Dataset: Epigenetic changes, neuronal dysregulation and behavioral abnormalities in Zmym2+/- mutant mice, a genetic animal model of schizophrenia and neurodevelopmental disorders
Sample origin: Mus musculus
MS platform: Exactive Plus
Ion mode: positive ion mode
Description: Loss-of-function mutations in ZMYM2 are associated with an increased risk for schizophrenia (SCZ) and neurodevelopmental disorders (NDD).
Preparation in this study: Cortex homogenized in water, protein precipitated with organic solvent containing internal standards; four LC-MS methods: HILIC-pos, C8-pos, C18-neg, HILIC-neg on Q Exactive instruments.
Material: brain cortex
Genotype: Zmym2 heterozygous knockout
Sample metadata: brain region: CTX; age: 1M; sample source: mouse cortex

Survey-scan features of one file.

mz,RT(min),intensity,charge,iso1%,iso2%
442.426,8.10,9.5e4,-,-,-
414.271,8.10,7.5e4,-,-,-
807.548,8.13,1.1e5,1,35,-
726.589,8.13,1.6e5,1,45,-
518.494,8.14,1.5e5,1,37,-
856.514,8.14,7.0e5,1,61,18
536.505,8.14,3.5e5,1,37,-
806.545,8.14,2.1e5,-,-,-
457.272,8.14,1.8e5,-,-,-
776.521,8.14,1.1e5,1,41,-
878.496,8.15,1.1e5,1,69,-
544.458,8.16,1.5e5,1,42,-
832.514,8.16,9.7e4,-,-,-
776.234,8.16,2.1e5,1,73,58
900.561,8.16,1.1e5,1,62,-
828.556,8.16,9.5e4,1,48,-
924.561,8.16,8.7e4,1,52,-
668.620,8.17,2.0e5,1,46,-
549.414,8.17,1.3e5,1,36,-
750.565,8.17,9.3e4,1,44,-
786.507,8.17,9.0e4,1,50,-
638.609,8.18,9.2e4,1,35,-
731.543,8.18,5.0e5,-,-,-
441.394,8.18,1.9e5,-,-,-
531.487,8.19,8.3e4,-,-,-
680.547,8.20,1.7e5,1,51,-
509.505,8.20,3.4e5,1,37,-
718.539,8.21,3.4e5,1,47,15
700.573,8.22,2.2e5,1,50,-
722.555,8.23,7.6e5,1,46,14
882.529,8.23,4.9e5,-,-,-
764.566,8.24,7.3e5,1,50,-
742.584,8.24,2.1e5,1,51,-
746.578,8.24,1.4e5,1,47,-
554.515,8.24,8.2e4,-,-,-
236.059,8.24,8.1e4,-,-,-
904.511,8.24,8.0e4,-,-,-
764.514,8.24,1.8e5,-,-,-
806.473,8.25,8.2e4,-,-,-
455.410,8.25,1.5e5,-,-,-
763.511,8.26,6.8e5,-,-,-
784.489,8.26,1.8e5,1,53,-
576.498,8.26,1.6e5,1,36,-
626.216,8.27,1.6e5,1,62,46
514.484,8.27,1.0e5,-,-,-
826.537,8.29,4.6e5,1,50,-
806.920,8.30,3.4e5,1,26,-
905.515,8.30,3.2e5,1,59,-
884.536,8.30,1.7e5,-,-,-
927.498,8.30,1.4e5,1,54,-
911.514,8.30,1.1e5,-,-,-
714.506,8.30,1.0e5,1,61,-
807.479,8.30,1.0e5,-,-,-
882.455,8.30,8.0e4,-,-,-
840.535,8.30,5.0e5,1,59,-
623.504,8.30,4.7e5,1,46,-
372.747,8.30,2.0e5,2,42,-
760.489,8.30,1.7e5,-,-,-
850.457,8.30,1.1e5,-,-,-
693.922,8.30,1.0e5,-,-,-
849.910,8.30,1.0e5,-,-,-
797.432,8.30,9.9e4,-,-,-
683.916,8.30,7.6e4,-,-,-
744.495,8.30,7.2e5,1,50,15
729.022,8.30,6.0e5,1,20,-
764.941,8.30,2.3e5,2,69,-
790.492,8.30,1.2e5,1,50,-
725.514,8.30,9.2e4,-,-,-
786.443,8.30,7.5e4,-,-,-
784.938,8.31,4.7e5,2,79,-
786.478,8.31,1.7e5,1,47,42
881.488,8.31,9.0e4,-,-,-
968.540,8.31,8.4e4,-,-,-
692.919,8.31,2.2e5,2,89,-
717.530,8.31,2.2e5,2,107,-
734.571,8.31,1.8e5,1,61,-
849.406,8.31,1.3e5,-,-,-
829.473,8.31,1.3e5,-,-,-
274.092,8.31,8.5e4,-,-,-
795.928,8.32,5.1e5,2,81,-
807.422,8.32,3.2e5,-,-,-
764.594,8.32,2.8e5,1,45,-
815.035,8.32,1.0e5,-,-,-
816.509,8.32,9.2e4,-,-,-
727.540,8.32,8.5e4,-,-,-
782.466,8.32,8.1e4,2,108,-
858.503,8.32,4.5e5,1,39,-
868.522,8.32,2.1e5,1,54,-
792.919,8.32,2.0e5,2,93,-
430.390,8.32,1.2e5,-,-,-
803.912,8.32,1.1e5,2,131,-
814.903,8.32,1.0e5,-,-,-
985.529,8.33,2.3e5,1,55,-
888.517,8.33,1.3e5,-,-,-
765.943,8.33,1.2e5,-,-,-
916.526,8.33,8.8e4,-,-,-
818.510,8.33,8.3e4,-,-,-
752.565,8.33,7.8e4,-,-,-
744.599,8.33,6.7e5,1,53,22
902.563,8.33,2.9e5,1,19,-
716.228,8.33,1.8e5,1,57,38
553.424,8.34,2.5e5,1,43,-
766.580,8.34,2.3e5,1,53,-
727.039,8.34,1.6e5,1,30,-
812.546,8.34,1.4e5,-,-,-
870.524,8.34,1.1e5,-,-,-
880.484,8.34,1.0e5,-,-,-
519.439,8.34,7.8e4,-,-,-
824.556,8.34,4.2e5,1,49,-
750.507,8.34,1.3e5,1,52,-
776.582,8.34,1.2e5,-,-,-
816.008,8.34,9.0e4,-,-,-
371.265,8.34,8.9e4,-,-,-
887.514,8.34,2.2e5,-,-,-
535.434,8.34,1.7e5,-,-,-
811.536,8.34,9.6e4,-,-,-
369.352,8.35,4.0e5,1,27,-
741.531,8.35,1.5e5,1,69,-
562.520,8.35,1.4e5,-,-,-
852.478,8.35,1.2e5,-,-,-
982.457,8.35,1.0e5,-,-,-
830.496,8.35,3.1e5,1,55,-
988.475,8.35,2.1e5,-,-,-
492.442,8.35,2.1e5,-,-,-
752.520,8.35,1.5e5,1,37,-
965.467,8.35,1.4e5,1,55,-
516.442,8.35,7.6e4,-,-,-
506.457,8.36,7.8e4,-,-,-
450.358,8.36,6.4e5,-,-,-
897.481,8.36,3.3e5,1,55,-
900.488,8.36,1.0e5,2,83,-
971.486,8.36,8.5e4,-,-,-
744.554,8.37,4.9e5,-,-,-
890.576,8.37,1.0e5,1,77,-
585.356,8.37,9.6e4,-,-,-
668.348,8.37,8.7e4,-,-,-
658.526,8.37,8.6e4,-,-,-
578.442,8.37,2.4e5,1,39,-
394.295,8.37,1.4e5,-,-,-
736.584,8.37,1.4e5,-,-,-
989.477,8.37,1.1e5,-,-,-
493.444,8.37,7.6e4,-,-,-
569.382,8.38,3.7e5,1,38,-
760.516,8.38,2.0e5,1,48,-
639.497,8.38,1.9e5,-,-,-
245.132,8.38,1.1e5,-,-,-
747.603,8.38,9.3e4,-,-,-
892.527,8.38,8.7e4,-,-,-
439.415,8.38,2.5e5,-,-,-
453.430,8.38,1.3e5,-,-,-
530.479,8.38,9.5e4,-,-,-
944.540,8.38,8.9e4,-,-,-
852.553,8.38,6.0e5,1,53,-
834.504,8.38,3.5e5,1,47,-
745.557,8.38,2.0e5,-,-,-
937.530,8.38,1.5e5,-,-,-
502.484,8.38,1.1e5,-,-,-
230.248,8.38,8.7e4,-,-,-
961.529,8.39,2.9e5,1,55,24
493.424,8.39,2.6e5,1,29,-
678.543,8.39,1.2e5,1,48,59
456.441,8.39,1.2e5,-,-,-
575.504,8.39,1.1e5,-,-,-
500.468,8.39,8.3e4,-,-,-
726.588,8.39,4.5e5,1,48,-
285.242,8.39,1.6e5,-,-,-
523.473,8.39,1.5e5,1,47,-
741.492,8.40,3.7e5,1,49,19
810.502,8.40,3.0e5,1,54,-
856.487,8.40,1.3e5,1,46,-
572.503,8.40,9.7e4,-,-,-
724.571,8.40,1.1e5,-,-,-
764.545,8.40,1.1e5,-,-,-
806.495,8.40,9.6e4,1,79,-
784.513,8.41,5.8e5,1,46,-
414.358,8.41,8.9e4,-,-,-
832.487,8.41,8.8e4,-,-,-
708.577,8.41,8.4e4,-,-,-
778.536,8.42,3.2e5,-,-,-
654.380,8.42,9.5e4,-,-,-
815.479,8.43,1.2e5,-,-,-
548.504,8.43,1.2e5,-,-,-
339.290,8.43,9.9e4,-,-,-
758.561,8.43,3.6e5,1,22,-
764.560,8.43,3.0e5,1,42,-
425.399,8.43,2.9e5,1,27,-
793.501,8.43,2.7e5,1,48,16
602.513,8.43,1.1e5,-,-,-
519.439,8.43,1.0e5,-,-,-
788.549,8.43,6.0e5,1,41,-
779.541,8.43,1.6e5,-,-,-
310.238,8.43,1.4e5,-,-,-
428.373,8.43,1.0e5,-,-,-
863.514,8.43,8.1e4,-,-,-
270.978,8.43,7.8e4,-,-,-
372.320,8.43,7.8e4,-,-,-
400.342,8.44,9.0e4,-,-,-
741.525,8.44,8.8e4,-,-,-
926.576,8.44,1.9e5,1,51,-
931.531,8.44,9.2e4,-,-,-
482.457,8.44,8.3e4,-,-,-
385.754,8.45,2.8e5,-,-,-
855.488,8.45,1.6e5,-,-,-
791.541,8.45,1.4e5,-,-,-
434.275,8.45,1.4e5,-,-,-
833.494,8.45,1.0e5,-,-,-
908.468,8.45,8.9e4,-,-,-
866.550,8.45,4.7e5,-,-,-
776.582,8.45,1.0e5,-,-,-
751.527,8.46,1.3e5,-,-,-
649.519,8.46,1.1e5,-,-,-
744.047,8.46,4.5e5,-,-,-
751.590,8.46,1.5e5,-,-,-
386.256,8.46,1.5e5,-,-,-
712.490,8.46,1.2e5,-,-,-
787.509,8.46,8.2e4,-,-,-
838.537,8.47,7.4e5,-,-,-
841.518,8.47,4.5e5,-,-,-
791.610,8.47,3.3e5,-,-,-
523.520,8.47,1.0e5,-,-,-
434.170,8.47,1.0e5,-,-,-
274.092,8.47,8.3e4,-,-,-
691.512,8.47,3.6e5,1,30,-
867.553,8.47,2.4e5,-,-,-
824.530,8.47,1.7e5,-,-,-
658.526,8.47,9.4e4,-,-,-
852.520,8.47,3.0e5,-,-,-
876.473,8.47,1.1e5,-,-,-
244.453,8.47,9.7e4,-,-,-
528.499,8.47,9.3e4,-,-,-
598.468,8.47,9.3e4,-,-,-
901.485,8.47,7.9e4,-,-,-
682.562,8.47,7.7e4,-,-,-
750.584,8.48,6.3e5,-,-,-
816.510,8.48,2.2e5,1,53,-
1098.016,8.48,2.0e5,1,79,-
812.493,8.48,1.6e5,-,-,-
846.510,8.48,1.3e5,-,-,-
752.028,8.48,1.0e5,-,-,-
468.390,8.48,8.7e4,-,-,-
774.589,8.48,8.4e4,-,-,-
790.607,8.48,6.6e5,-,-,-
710.593,8.48,4.6e5,1,51,-
878.494,8.48,3.2e5,1,52,-
857.513,8.48,3.2e5,1,49,-
842.023,8.48,1.7e5,2,131,-
881.588,8.48,1.5e5,-,-,-
792.613,8.48,1.2e5,-,-,-
768.595,8.48,1.1e5,-,-,-
423.347,8.48,9.5e4,-,-,-
497.420,8.48,8.7e4,-,-,-
576.476,8.49,2.7e5,1,46,-
819.571,8.49,2.3e5,-,-,-
776.522,8.49,1.5e5,-,-,-
269.211,8.49,1.1e5,-,-,-
626.499,8.49,8.1e4,-,-,-
853.525,8.49,1.4e5,-,-,-
773.585,8.49,1.3e5,-,-,-
790.550,8.49,1.3e5,-,-,-
654.529,8.49,8.2e4,-,-,-
931.519,8.50,1.0e5,-,-,-
500.467,8.50,9.5e4,-,-,-
456.369,8.50,9.5e4,-,-,-
371.327,8.50,9.3e4,-,-,-
668.349,8.50,9.1e4,-,-,-
463.376,8.50,9.1e4,-,-,-
612.521,8.50,9.0e4,-,-,-
582.510,8.50,8.9e4,-,-,-
528.427,8.50,8.7e4,-,-,-
872.474,8.50,8.6e4,-,-,-
753.054,8.50,3.6e5,1,40,-
737.569,8.50,1.1e5,-,-,-
774.953,8.50,1.1e5,-,-,-
680.548,8.50,9.3e4,-,-,-
742.064,8.51,1.3e5,-,-,-
469.425,8.51,1.1e5,-,-,-
663.453,8.51,9.4e4,-,-,-
472.400,8.51,8.1e4,-,-,-
467.374,8.51,7.7e4,-,-,-
929.513,8.51,6.5e5,1,58,-
778.596,8.51,4.1e5,1,46,-
923.498,8.51,2.9e5,1,65,-
384.273,8.51,1.6e5,2,37,-
674.558,8.51,1.1e5,-,-,-
916.591,8.51,1.0e5,-,-,-
584.489,8.51,1.0e5,-,-,-
750.548,8.51,8.9e4,-,-,-
369.300,8.51,8.7e4,-,-,-
441.357,8.51,8.1e4,-,-,-
928.507,8.51,2.5e5,-,-,-
841.045,8.51,1.1e5,-,-,-
906.526,8.52,6.5e5,-,-,-
727.574,8.52,1.6e5,1,52,-
1014.491,8.52,1.2e5,-,-,-
570.509,8.52,9.6e4,-,-,-
598.505,8.52,9.5e4,-,-,-
500.432,8.52,8.6e4,-,-,-
749.618,8.52,3.6e5,1,44,-
753.553,8.52,1.6e5,-,-,-
790.062,8.53,2.4e5,2,84,-
786.531,8.53,2.3e5,-,-,-
502.374,8.53,8.3e4,-,-,-
749.038,8.53,2.0e5,-,-,-
430.889,8.53,1.0e5,-,-,-
762.601,8.54,4.6e5,1,43,-
827.512,8.54,2.7e5,-,-,-
758.510,8.54,1.2e5,-,-,-
832.507,8.54,1.2e5,-,-,-
327.078,8.54,1.0e5,-,-,-
811.530,8.54,5.1e5,-,-,-
795.576,8.54,4.1e5,-,-,-
490.426,8.54,1.9e5,-,-,-
251.047,8.54,1.2e5,-,-,-
388.343,8.54,7.9e4,-,-,-
896.541,8.55,7.1e5,1,45,-
781.053,8.55,6.1e5,-,-,-
786.045,8.55,2.5e5,-,-,-
748.534,8.55,1.9e5,-,-,-
329.160,8.55,1.6e5,-,-,-
747.516,8.55,1.6e5,-,-,-
272.295,8.55,1.4e5,-,-,-
940.563,8.55,1.9e5,-,-,-
601.518,8.55,1.2e5,-,-,-
818.522,8.55,2.7e5,-,-,-
724.567,8.55,1.7e5,-,-,-
524.557,8.55,1.2e5,-,-,-
865.628,8.56,4.8e5,-,-,-
826.043,8.56,3.1e5,-,-,-
582.547,8.56,2.3e5,-,-,-
714.510,8.56,1.7e5,-,-,-
421.336,8.56,1.2e5,-,-,-
817.559,8.57,7.7e5,1,59,-
551.504,8.57,5.1e5,1,53,-
804.517,8.57,4.9e5,-,-,-
423.264,8.57,3.3e5,-,-,-
866.627,8.57,2.3e5,-,-,-
746.513,8.58,5.3e5,-,-,-
807.472,8.58,5.0e5,-,-,-
825.545,8.58,2.5e5,-,-,-
815.540,8.58,3.6e5,-,-,-
783.998,8.58,2.9e5,-,-,-
422.762,8.59,6.1e5,-,-,-
802.476,8.59,4.9e5,1,52,-
556.495,8.59,1.5e5,-,-,-
747.604,8.59,4.2e5,-,-,-
515.414,8.59,2.7e5,-,-,-
623.503,8.59,6.9e5,1,46,-
822.604,8.59,2.9e5,-,-,-
278.233,8.60,1.3e5,-,-,-
880.585,8.60,4.3e5,-,-,-
816.622,8.60,1.9e5,-,-,-
809.492,8.61,3.5e5,-,-,-
343.296,8.61,2.6e5,-,-,-
613.520,8.61,2.0e5,-,-,-
817.052,8.62,7.2e5,-,-,-
865.529,8.62,5.5e5,1,52,-
738.504,8.62,3.6e5,-,-,-
782.063,8.63,6.1e5,-,-,-
796.525,8.63,5.4e5,1,41,-
793.053,8.63,4.5e5,-,-,-
690.544,8.63,4.5e5,-,-,-
816.550,8.63,4.4e5,-,-,-
848.539,8.63,3.3e5,-,-,-
792.516,8.63,3.6e5,-,-,-
814.044,8.63,2.8e5,-,-,-
288.298,8.63,1.7e5,-,-,-
304.285,8.63,1.6e5,-,-,-
801.542,8.64,7.0e5,1,52,-
410.762,8.64,6.4e5,-,-,-
822.527,8.64,4.6e5,-,-,-
873.545,8.64,4.3e5,-,-,-
795.063,8.64,4.1e5,-,-,-
784.029,8.65,2.4e5,-,-,-
802.043,8.65,6.6e5,2,55,-
780.520,8.65,3.1e5,-,-,-
841.627,8.66,5.5e5,1,58,-
411.264,8.66,5.2e5,-,-,-
784.499,8.66,4.9e5,-,-,-
806.060,8.67,6.0e5,-,-,-
723.516,8.67,3.3e5,-,-,-
916.567,8.67,2.8e5,-,-,-
599.503,8.67,2.8e5,-,-,-
866.525,8.67,2.8e5,-,-,-
835.534,8.67,2.6e5,-,-,-
602.491,8.67,5.5e5,1,51,-
722.512,8.67,4.3e5,-,-,-
817.052,8.67,4.2e5,-,-,-
794.515,8.67,3.3e5,-,-,-
844.529,8.67,2.7e5,-,-,-
565.516,8.67,2.0e5,-,-,-
304.285,8.67,1.8e5,-,-,-
706.539,8.67,1.6e5,-,-,-
550.630,8.67,1.6e5,-,-,-
848.537,8.67,1.5e5,-,-,-
368.425,8.67,1.4e5,-,-,-
913.528,8.68,2.7e5,-,-,-
622.589,8.68,4.8e5,-,-,-
774.536,8.68,3.7e5,-,-,-
246.206,8.68,1.1e5,-,-,-
439.415,8.69,1.8e5,-,-,-
